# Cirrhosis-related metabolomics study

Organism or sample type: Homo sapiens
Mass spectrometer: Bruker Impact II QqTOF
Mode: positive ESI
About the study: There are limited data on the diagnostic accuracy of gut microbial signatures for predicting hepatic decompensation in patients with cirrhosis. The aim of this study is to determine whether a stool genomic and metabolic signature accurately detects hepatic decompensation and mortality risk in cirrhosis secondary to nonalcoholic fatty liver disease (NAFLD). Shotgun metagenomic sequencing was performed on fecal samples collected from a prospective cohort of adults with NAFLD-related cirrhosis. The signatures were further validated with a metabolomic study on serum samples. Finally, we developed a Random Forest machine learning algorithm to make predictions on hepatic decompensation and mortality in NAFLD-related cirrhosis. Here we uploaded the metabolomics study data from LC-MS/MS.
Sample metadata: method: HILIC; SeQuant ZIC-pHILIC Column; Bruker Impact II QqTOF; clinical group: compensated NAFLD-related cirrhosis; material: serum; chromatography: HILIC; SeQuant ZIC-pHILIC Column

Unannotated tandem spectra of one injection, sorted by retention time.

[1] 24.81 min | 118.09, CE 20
118.09 = 100

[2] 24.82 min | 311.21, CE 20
311.21 = 100

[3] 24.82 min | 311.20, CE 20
311.21 = 100

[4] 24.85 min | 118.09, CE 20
118.09 = 100

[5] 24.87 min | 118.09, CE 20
118.09 = 100

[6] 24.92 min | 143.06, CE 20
83.03 = 100

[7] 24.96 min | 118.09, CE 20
118.09 = 100

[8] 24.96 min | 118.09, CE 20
118.09 = 100

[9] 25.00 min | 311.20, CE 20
311.21 = 100

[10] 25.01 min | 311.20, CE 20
311.21 = 100

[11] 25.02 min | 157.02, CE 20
98.98 = 100

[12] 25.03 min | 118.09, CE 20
118.09 = 100

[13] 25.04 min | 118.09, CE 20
118.09 = 100

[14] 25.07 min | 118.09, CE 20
118.09 = 100

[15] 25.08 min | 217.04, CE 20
98.98 = 100; 116.99 = 37

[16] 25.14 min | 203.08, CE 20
119.02 = 100

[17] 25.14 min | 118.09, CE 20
118.09 = 100

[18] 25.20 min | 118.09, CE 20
118.09 = 100

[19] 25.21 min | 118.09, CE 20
118.09 = 100

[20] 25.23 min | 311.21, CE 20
223.12 = 66; 311.21 = 100

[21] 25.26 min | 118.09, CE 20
118.09 = 100

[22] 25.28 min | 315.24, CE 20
315.24 = 100

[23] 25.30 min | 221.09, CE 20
98.98 = 100

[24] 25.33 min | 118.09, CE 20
118.09 = 100

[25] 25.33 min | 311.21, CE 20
311.21 = 100

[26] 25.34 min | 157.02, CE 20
98.98 = 100

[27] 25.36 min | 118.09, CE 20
118.09 = 100

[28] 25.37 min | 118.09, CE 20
118.09 = 100

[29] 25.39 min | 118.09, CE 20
118.09 = 100

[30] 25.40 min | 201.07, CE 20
101.01 = 78; 119.02 = 100; 159.05 = 75

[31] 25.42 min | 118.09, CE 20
118.09 = 100

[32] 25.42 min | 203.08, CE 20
101.01 = 100; 119.02 = 92; 137.03 = 52

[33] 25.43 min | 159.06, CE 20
98.98 = 100

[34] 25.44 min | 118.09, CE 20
118.09 = 100

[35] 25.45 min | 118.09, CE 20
118.09 = 100

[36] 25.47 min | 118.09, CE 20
118.09 = 100

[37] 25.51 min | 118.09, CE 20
118.09 = 100

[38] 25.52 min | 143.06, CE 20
83.03 = 100

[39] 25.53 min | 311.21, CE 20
311.20 = 100

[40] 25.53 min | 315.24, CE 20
315.24 = 100

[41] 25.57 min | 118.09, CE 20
118.09 = 100

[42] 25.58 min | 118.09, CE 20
118.09 = 100

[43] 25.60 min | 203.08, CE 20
101.01 = 74; 119.02 = 100

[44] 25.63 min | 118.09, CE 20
118.09 = 100

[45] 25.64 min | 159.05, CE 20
98.98 = 100

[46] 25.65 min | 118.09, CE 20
118.09 = 100

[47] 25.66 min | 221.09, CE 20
98.98 = 100

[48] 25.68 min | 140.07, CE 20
83.03 = 100

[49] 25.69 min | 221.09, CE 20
98.98 = 100

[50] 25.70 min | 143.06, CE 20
83.02 = 100

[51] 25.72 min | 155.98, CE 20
98.98 = 100
